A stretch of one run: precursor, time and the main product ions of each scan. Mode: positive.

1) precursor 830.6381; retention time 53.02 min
184.103 / 19
198.178 / 8
384.308 / 11
520.622 / 18
531.575 / 12
533.622 / 29
534.283 / 99
535.351 / 26
590.547 / 31
624.638 / 23
639.448 / 26
647.591 / 11
729.887 / 15
743.389 / 13
771.465 / 100
813.313 / 10
817.156 / 29
818.435 / 12

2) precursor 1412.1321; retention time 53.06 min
692.655 / 80
693.666 / 88
694.671 / 29
706.565 / 12
707.626 / 14
708.680 / 4
718.637 / 71
719.601 / 100
720.616 / 32
732.649 / 15
733.670 / 15
734.634 / 4
875.678 / 6
876.758 / 8
901.699 / 5
902.769 / 9
1352.140 / 6
1353.178 / 6

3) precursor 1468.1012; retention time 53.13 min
692.659 / 57
693.577 / 68
694.638 / 75
695.708 / 28
718.812 / 24
719.671 / 88
720.702 / 100
721.678 / 25
747.854 / 34
748.659 / 44
749.701 / 41
773.668 / 31
774.685 / 62
787.743 / 20
1108.738 / 37
1109.347 / 25
1110.518 / 24
1122.361 / 25

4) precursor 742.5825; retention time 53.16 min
184.050 / 45
476.386 / 7
536.953 / 5
601.606 / 15
681.493 / 7
682.587 / 100
683.503 / 25

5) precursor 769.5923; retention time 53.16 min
183.974 / 100
185.014 / 21
275.235 / 7
293.323 / 6
401.096 / 5
421.362 / 6
503.402 / 8
528.333 / 4
563.797 / 7
586.807 / 5
633.705 / 19
671.577 / 6
710.486 / 59
726.614 / 4
751.770 / 4

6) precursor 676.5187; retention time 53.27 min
184.073 / 7
311.258 / 69
312.261 / 100
313.264 / 61
364.261 / 9
365.264 / 17
366.268 / 10
535.508 / 9

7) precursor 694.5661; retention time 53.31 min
184.073 / 100
185.077 / 27
186.078 / 11

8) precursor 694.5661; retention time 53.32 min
183.993 / 100
185.075 / 35
186.105 / 10
570.650 / 7

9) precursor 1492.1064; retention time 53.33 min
718.598 / 64
719.631 / 100
720.620 / 67
721.610 / 11
733.713 / 9
734.644 / 20
746.693 / 8
758.582 / 14
772.615 / 35
773.683 / 64
774.649 / 65
786.702 / 10
787.648 / 15
788.736 / 12
957.764 / 10
1133.776 / 11
1134.386 / 8
1433.284 / 8

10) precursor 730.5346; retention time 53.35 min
184.040 / 9
266.232 / 100
267.245 / 11
576.374 / 4
585.563 / 7
589.504 / 8
605.439 / 14
607.509 / 11

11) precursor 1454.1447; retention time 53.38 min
718.624 / 85
719.632 / 100
720.648 / 26
732.669 / 10
733.704 / 11
734.650 / 56
735.617 / 62
736.590 / 17
748.654 / 11
749.649 / 14
917.674 / 7
918.699 / 10
1394.135 / 5

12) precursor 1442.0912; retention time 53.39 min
106.887 / 5
184.073 / 100
185.077 / 24
186.078 / 14
296.682 / 5
1150.162 / 5
1243.878 / 5
1268.864 / 5
1298.057 / 15
1305.679 / 5
1413.058 / 6

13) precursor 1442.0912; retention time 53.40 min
706.681 / 18
719.746 / 53
720.712 / 50
721.805 / 100
722.647 / 15
733.667 / 7
734.793 / 23
735.618 / 100
736.664 / 11
748.842 / 31
794.137 / 8
831.665 / 17
843.873 / 19
919.088 / 21
921.922 / 9
1052.180 / 13
1098.952 / 13
1382.139 / 19

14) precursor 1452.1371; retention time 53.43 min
717.937 / 5
718.620 / 100
732.626 / 13
734.609 / 64
748.671 / 14
917.703 / 9

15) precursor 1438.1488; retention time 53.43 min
718.611 / 70
719.597 / 100
720.592 / 26
732.665 / 12
733.620 / 13
734.702 / 5
901.641 / 5
902.747 / 10

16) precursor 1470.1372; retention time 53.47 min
734.659 / 92
735.605 / 100
736.577 / 22
748.599 / 15
749.636 / 15
918.672 / 7

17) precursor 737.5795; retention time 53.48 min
125.000 / 6
184.073 / 100
185.077 / 32
186.078 / 23

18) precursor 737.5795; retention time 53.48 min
184.012 / 100
185.036 / 91
186.064 / 29
258.111 / 5
400.973 / 7
435.257 / 24
442.070 / 16
481.287 / 20
491.753 / 8
516.601 / 18
534.858 / 10
613.554 / 33
620.581 / 5
638.904 / 6
639.754 / 6
661.995 / 5
669.265 / 8
675.844 / 5

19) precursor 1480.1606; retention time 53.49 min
718.587 / 61
719.605 / 68
720.658 / 17
734.635 / 53
735.599 / 58
736.656 / 19
744.616 / 74
745.643 / 100
746.640 / 27
748.594 / 10
749.659 / 13
759.674 / 9
760.608 / 42
761.642 / 50
762.715 / 11
775.727 / 11
918.704 / 8
1420.142 / 14

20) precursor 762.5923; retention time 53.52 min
183.995 / 100
184.983 / 33
185.993 / 11

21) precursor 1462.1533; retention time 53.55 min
692.771 / 4
718.625 / 100
719.661 / 29
720.638 / 6
732.695 / 18
742.649 / 16
743.673 / 20
744.638 / 88
757.635 / 4
758.666 / 13
769.648 / 5
901.663 / 7
927.715 / 6
1403.274 / 6

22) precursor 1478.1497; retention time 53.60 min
718.614 / 100
732.690 / 10
734.630 / 38
735.668 / 8
742.724 / 9
743.616 / 11
744.642 / 57
748.595 / 8
758.675 / 7
760.614 / 77
774.715 / 15
917.744 / 5
943.664 / 10
1419.208 / 7

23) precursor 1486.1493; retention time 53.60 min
437.029 / 6
611.877 / 6
693.180 / 15
718.774 / 70
742.880 / 8
744.840 / 15
758.585 / 13
767.602 / 18
768.664 / 100
808.806 / 23
901.701 / 33
925.687 / 14
950.684 / 17
1101.416 / 9
1427.239 / 31

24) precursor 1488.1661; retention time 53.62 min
718.630 / 23
719.649 / 25
720.651 / 7
742.606 / 4
743.826 / 10
744.641 / 100
745.639 / 16
758.656 / 14
768.667 / 22
769.642 / 28
770.652 / 8
783.730 / 5
927.683 / 8
1429.303 / 5

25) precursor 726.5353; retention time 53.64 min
361.368 / 14
362.360 / 23
363.330 / 19
364.278 / 70
365.277 / 100
366.253 / 50
667.542 / 4
707.866 / 9
708.593 / 44

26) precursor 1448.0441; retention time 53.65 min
704.651 / 46
706.889 / 7
718.895 / 55
720.573 / 13
724.746 / 29
742.566 / 10
743.816 / 8
744.796 / 100
758.633 / 17
759.246 / 27
774.583 / 9
861.753 / 16
887.761 / 30
908.660 / 14
925.752 / 16
927.969 / 40
1023.541 / 10
1147.344 / 7

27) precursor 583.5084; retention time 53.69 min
161.017 / 36
231.057 / 44
237.251 / 43
279.344 / 24
345.160 / 34
494.512 / 100

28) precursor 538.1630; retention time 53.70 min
149.045 / 100
150.044 / 12
151.041 / 27
167.055 / 19
221.084 / 14
281.051 / 62
282.051 / 27
283.048 / 69
299.061 / 68
300.062 / 31
301.059 / 79
328.963 / 11
343.015 / 10
344.976 / 18
345.977 / 10
346.973 / 41
361.026 / 16
417.034 / 24

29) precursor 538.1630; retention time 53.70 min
422.302 / 16
521.356 / 100

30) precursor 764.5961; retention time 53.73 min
184.073 / 100
185.077 / 44
186.078 / 46
187.081 / 11

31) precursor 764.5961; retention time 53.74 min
184.054 / 100
185.050 / 53
186.119 / 56
187.191 / 12
188.018 / 5
623.696 / 4
667.646 / 8
705.498 / 24

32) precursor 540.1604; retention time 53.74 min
149.045 / 89
150.044 / 21
151.042 / 66
167.055 / 16
281.051 / 27
282.051 / 26
283.048 / 85
284.049 / 32
285.046 / 36
299.062 / 23
300.062 / 28
301.059 / 100
302.060 / 32
303.056 / 42
346.974 / 29
347.973 / 18
348.972 / 28
419.033 / 27

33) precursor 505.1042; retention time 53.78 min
149.045 / 100
150.044 / 13
151.042 / 27
163.016 / 7
167.055 / 16
221.084 / 11
281.050 / 29
282.052 / 9
283.048 / 29
299.062 / 29
300.062 / 12
301.060 / 31
328.964 / 13
343.017 / 8
344.975 / 11
345.978 / 11
346.974 / 34
417.035 / 8

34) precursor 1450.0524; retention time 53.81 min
364.145 / 24
690.704 / 74
704.646 / 25
706.721 / 100
718.620 / 29
719.242 / 23
724.638 / 55
725.554 / 56
726.623 / 41
732.807 / 18
734.933 / 26
744.647 / 97
745.622 / 38
760.765 / 85
774.631 / 26
943.630 / 21
947.840 / 21
948.860 / 27

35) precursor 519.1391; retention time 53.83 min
98.110 / 5
149.045 / 82
167.055 / 11
205.010 / 5
221.085 / 13
222.228 / 5
223.063 / 9
225.042 / 6
239.094 / 8
248.982 / 8
266.998 / 9
281.051 / 90
299.061 / 100
326.965 / 9
341.018 / 8
344.977 / 33
359.027 / 16
415.036 / 17

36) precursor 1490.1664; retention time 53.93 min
718.683 / 6
719.559 / 8
730.597 / 100
744.627 / 82
745.608 / 93
746.637 / 28
758.738 / 10
759.728 / 19
760.627 / 93
770.714 / 5
771.658 / 9
772.708 / 5
774.733 / 14
928.739 / 6
929.869 / 5
943.834 / 8
1430.190 / 5
1431.160 / 9

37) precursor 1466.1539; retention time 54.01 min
464.271 / 7
706.664 / 100
707.458 / 8
720.867 / 36
760.718 / 78
761.804 / 46
774.610 / 12
887.810 / 18
889.902 / 19
943.818 / 53
1023.627 / 5
1066.779 / 8
1088.194 / 5
1177.981 / 7
1197.235 / 18
1228.900 / 5
1249.662 / 9
1407.252 / 24

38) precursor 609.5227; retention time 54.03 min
157.025 / 8
161.192 / 5
171.105 / 6
187.131 / 5
199.165 / 6
201.243 / 5
269.221 / 6
277.219 / 10
279.210 / 100
287.236 / 12
305.296 / 45
311.277 / 8
331.316 / 11
357.442 / 5
381.393 / 6
517.539 / 20
535.560 / 16
591.636 / 51

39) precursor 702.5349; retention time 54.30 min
184.073 / 6
206.794 / 4
252.947 / 4
314.934 / 4
321.055 / 4
333.062 / 4
337.273 / 63
338.277 / 100
339.279 / 66
345.065 / 4
364.262 / 7
365.263 / 15
366.264 / 6
644.223 / 5

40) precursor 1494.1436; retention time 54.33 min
706.628 / 21
707.659 / 19
732.720 / 12
733.621 / 12
734.625 / 85
748.650 / 13
760.631 / 100
761.649 / 15
774.655 / 13
786.650 / 13
787.672 / 14
801.669 / 5
943.753 / 6
1435.233 / 6

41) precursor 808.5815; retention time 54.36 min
146.982 / 100
184.073 / 19
265.253 / 5
467.253 / 7
603.534 / 42
625.516 / 76
749.509 / 20
808.582 / 8

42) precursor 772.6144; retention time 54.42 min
184.059 / 100
185.143 / 26
186.101 / 41
308.744 / 10
354.389 / 9
502.257 / 9
631.463 / 19
729.644 / 14
730.665 / 12

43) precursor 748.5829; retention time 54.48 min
184.119 / 43
537.312 / 5
625.525 / 100
705.613 / 6

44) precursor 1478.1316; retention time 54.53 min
692.528 / 33
693.638 / 38
718.597 / 97
719.635 / 100
720.685 / 25
732.507 / 12
733.639 / 13
744.786 / 11
745.733 / 18
760.661 / 57
761.669 / 79
762.590 / 16
774.651 / 12
775.772 / 20
786.788 / 25
787.707 / 34
902.522 / 11
944.759 / 18

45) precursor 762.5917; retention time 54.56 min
184.009 / 100
185.016 / 30
186.024 / 11

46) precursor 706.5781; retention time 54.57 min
183.991 / 100
185.089 / 6
266.227 / 21
420.266 / 4
561.703 / 7

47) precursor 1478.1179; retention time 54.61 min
691.913 / 5
692.625 / 44
706.707 / 9
716.779 / 5
717.520 / 5
718.625 / 100
732.687 / 12
733.767 / 7
734.684 / 7
744.650 / 16
746.733 / 5
760.656 / 87
774.645 / 14
786.615 / 41
800.746 / 11
943.769 / 11
969.774 / 5
1419.189 / 11

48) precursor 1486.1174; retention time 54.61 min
692.816 / 42
716.754 / 15
718.807 / 85
726.586 / 12
732.563 / 11
734.832 / 21
743.926 / 27
744.555 / 14
746.599 / 12
768.583 / 100
782.621 / 29
794.551 / 39
819.837 / 9
1035.557 / 7
1104.019 / 23
1126.746 / 8
1315.139 / 14
1468.151 / 46

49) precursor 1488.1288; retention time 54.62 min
602.930 / 7
693.202 / 13
718.700 / 11
719.691 / 23
732.802 / 25
743.640 / 48
744.695 / 100
758.995 / 14
768.861 / 22
770.652 / 91
771.788 / 18
795.237 / 11
901.976 / 18
926.737 / 30
927.728 / 25
1050.991 / 7
1174.180 / 7
1330.102 / 8

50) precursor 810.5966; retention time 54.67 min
184.127 / 15
626.098 / 6
627.689 / 17
630.687 / 9
648.755 / 8
750.750 / 22
751.647 / 100

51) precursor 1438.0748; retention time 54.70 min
109.122 / 6
156.804 / 5
175.001 / 6
183.778 / 5
184.073 / 100
349.990 / 6
506.474 / 6
577.520 / 16
578.522 / 37
579.522 / 21
756.008 / 5
1217.806 / 6
1243.773 / 7
1263.151 / 11
1297.854 / 7
1298.456 / 18

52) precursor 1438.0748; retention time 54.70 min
577.544 / 10
578.647 / 100
579.690 / 34
693.621 / 47
708.205 / 29
718.572 / 40
719.739 / 59
720.855 / 13
730.786 / 14
732.796 / 19
733.691 / 14
734.765 / 17
744.729 / 83
746.985 / 22
915.782 / 21
926.739 / 10
1378.171 / 34
1379.146 / 23

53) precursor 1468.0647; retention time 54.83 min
577.556 / 11
706.676 / 79
707.689 / 100
721.625 / 19
732.639 / 27
733.633 / 55
734.666 / 52
735.801 / 21
748.358 / 11
748.979 / 7
749.716 / 29
760.640 / 41
761.688 / 45
762.780 / 12
774.422 / 25
775.900 / 9
944.641 / 27
1097.921 / 7

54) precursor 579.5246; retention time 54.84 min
137.162 / 9
151.091 / 6
153.931 / 4
205.190 / 6
221.165 / 7
237.081 / 7
238.813 / 5
265.263 / 16
266.281 / 22
267.320 / 25
297.173 / 5
322.343 / 8
323.318 / 10
456.359 / 8
561.658 / 16
562.929 / 10
568.018 / 3
579.533 / 100

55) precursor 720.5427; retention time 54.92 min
184.106 / 100
185.129 / 23
186.134 / 8
482.371 / 6
536.721 / 8
577.632 / 10
578.503 / 6
579.631 / 52

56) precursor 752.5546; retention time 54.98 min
348.702 / 29
380.362 / 65
388.349 / 44
459.858 / 37
508.240 / 14
611.504 / 75
627.501 / 83
653.706 / 80
654.498 / 88
693.273 / 100
737.171 / 50

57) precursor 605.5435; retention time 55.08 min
135.132 / 9
149.159 / 7
151.161 / 4
163.190 / 5
247.301 / 22
248.277 / 20
265.308 / 100
266.238 / 98
267.240 / 14
321.300 / 16
322.289 / 21
323.295 / 6
530.578 / 25
531.564 / 9
548.580 / 5

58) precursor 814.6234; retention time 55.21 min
184.006 / 100
185.038 / 30
186.072 / 16
632.704 / 4
633.825 / 4
652.695 / 4
691.531 / 5
727.601 / 5
755.531 / 21
771.722 / 5

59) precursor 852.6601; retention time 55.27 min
228.977 / 6
416.207 / 6
462.951 / 8
491.429 / 28
508.713 / 20
566.472 / 17
669.934 / 24
767.692 / 6
783.492 / 17
793.540 / 100
824.026 / 29
835.028 / 16

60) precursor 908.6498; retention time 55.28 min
104.107 / 5
184.073 / 100
241.181 / 4
246.930 / 6
283.263 / 83
305.009 / 21
306.008 / 31
445.272 / 5
502.333 / 11
504.345 / 47
505.350 / 8
523.737 / 4
848.504 / 10

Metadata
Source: Homo sapiens
Instrument: LTQ Orbitrap Velos
Preparation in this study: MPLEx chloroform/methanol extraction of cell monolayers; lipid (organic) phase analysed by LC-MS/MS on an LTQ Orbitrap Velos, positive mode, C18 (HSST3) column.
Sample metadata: treatment: mock infection; extract: MPLEx chloroform/methanol, organic phase (lipids); time: 36 h; method: lipidomics LC-MS/MS, positive mode, C18 column, LTQ Orbitrap Velos; strain: Calu-3; material: cultured lung cells, lipid extract
Data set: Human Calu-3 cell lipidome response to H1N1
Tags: omics, lipidomics, H7N9
